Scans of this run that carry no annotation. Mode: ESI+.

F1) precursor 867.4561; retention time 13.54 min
#peak_mz, Abund (%)
71.086, 2
92.041, 1
184.073, 6
202.962, 75
203.966, 3
220.973, 100
221.976, 3
235.131, 3
315.087, 4
333.057, 1
333.098, 29
334.100, 4
445.222, 6
467.205, 4
531.257, 2

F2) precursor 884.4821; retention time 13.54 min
#peak_mz, Abund (%)
86.097, 2
184.074, 15
202.962, 76
220.973, 100
221.975, 2
235.129, 2
315.088, 11
333.098, 51
334.101, 7
416.905, 2
418.943, 7
436.957, 5
445.222, 23
446.227, 2
467.203, 11
487.231, 6
531.261, 3
575.286, 18

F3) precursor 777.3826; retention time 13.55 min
#peak_mz, Abund (%)
95.086, 2
184.074, 12
311.090, 1
333.168, 2
355.080, 6
467.205, 100
468.208, 20
501.179, 6
587.503, 3
588.502, 2
589.517, 3
604.543, 4
605.545, 1

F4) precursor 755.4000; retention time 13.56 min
#peak_mz, Abund (%)
184.073, 12
185.077, 1
202.962, 1
220.973, 2
272.958, 2
275.117, 4
293.127, 1
305.073, 1
323.083, 2
333.167, 100
334.170, 16
367.075, 2
385.084, 6
467.204, 4
468.208, 2
479.197, 3
497.209, 6
498.214, 1

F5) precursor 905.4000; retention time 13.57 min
#peak_mz, Abund (%)
71.086, 2
86.097, 3
113.102, 2
184.074, 50
198.992, 3
242.285, 30
333.168, 2
355.078, 2
364.382, 2
385.293, 3
467.205, 100
468.208, 2
469.202, 2
483.178, 25
484.187, 3
575.273, 2
786.766, 3
788.778, 3

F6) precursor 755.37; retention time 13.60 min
#peak_mz, Abund (%)
133.086, 1
184.074, 21
202.962, 1
220.973, 2
272.959, 1
275.117, 2
305.073, 1
323.083, 2
333.167, 100
334.171, 15
367.076, 3
385.084, 6
467.207, 3
479.203, 3
497.210, 5

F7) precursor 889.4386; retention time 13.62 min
#peak_mz, Abund (%)
89.060, 1
92.048, 4
184.074, 18
242.955, 1
283.263, 1
304.931, 1
311.092, 2
355.081, 10
467.205, 100
468.208, 18
575.289, 2
753.950, 1

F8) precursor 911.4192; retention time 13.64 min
#peak_mz, Abund (%)
83.944, 1
86.097, 1
177.856, 2
184.073, 22
355.081, 10
386.941, 1
467.205, 100
468.209, 17
575.278, 2

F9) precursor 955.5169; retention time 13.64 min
#peak_mz, Abund (%)
86.097, 5
176.992, 14
184.073, 38
195.003, 100
220.773, 4
325.273, 6
326.275, 4
339.290, 27
340.297, 4
379.278, 4
441.235, 7
456.557, 4
467.207, 16
473.345, 4
533.284, 86
534.287, 14
561.451, 4
756.193, 4

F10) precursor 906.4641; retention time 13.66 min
#peak_mz, Abund (%)
71.087, 2
86.097, 3
92.048, 7
114.860, 2
141.886, 2
184.074, 57
198.992, 3
242.284, 4
355.081, 4
467.205, 100
468.210, 19
483.177, 13
487.230, 3
531.257, 2
575.286, 4

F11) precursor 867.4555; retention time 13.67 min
#peak_mz, Abund (%)
71.086, 1
86.097, 2
92.048, 3
184.074, 10
202.962, 81
203.965, 2
220.973, 100
221.975, 4
235.131, 4
243.989, 1
315.086, 6
316.903, 1
333.098, 35
334.102, 5
445.219, 6
446.228, 1
467.207, 3
531.257, 6

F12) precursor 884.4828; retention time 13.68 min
#peak_mz, Abund (%)
86.097, 3
92.048, 8
184.073, 20
202.962, 75
220.973, 100
221.975, 3
309.836, 3
315.088, 11
333.098, 44
334.101, 3
400.936, 3
418.945, 10
445.224, 24
467.205, 4
473.340, 3
531.257, 12
546.487, 4
575.283, 3

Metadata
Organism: Nostoc punctiforme
Mass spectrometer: Q Exactive
Preparation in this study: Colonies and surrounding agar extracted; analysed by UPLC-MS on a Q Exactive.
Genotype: wild type
Strain: ATCC 29133 (PCC 73102)
Study: Nostoc punctiforme ATCC 29133
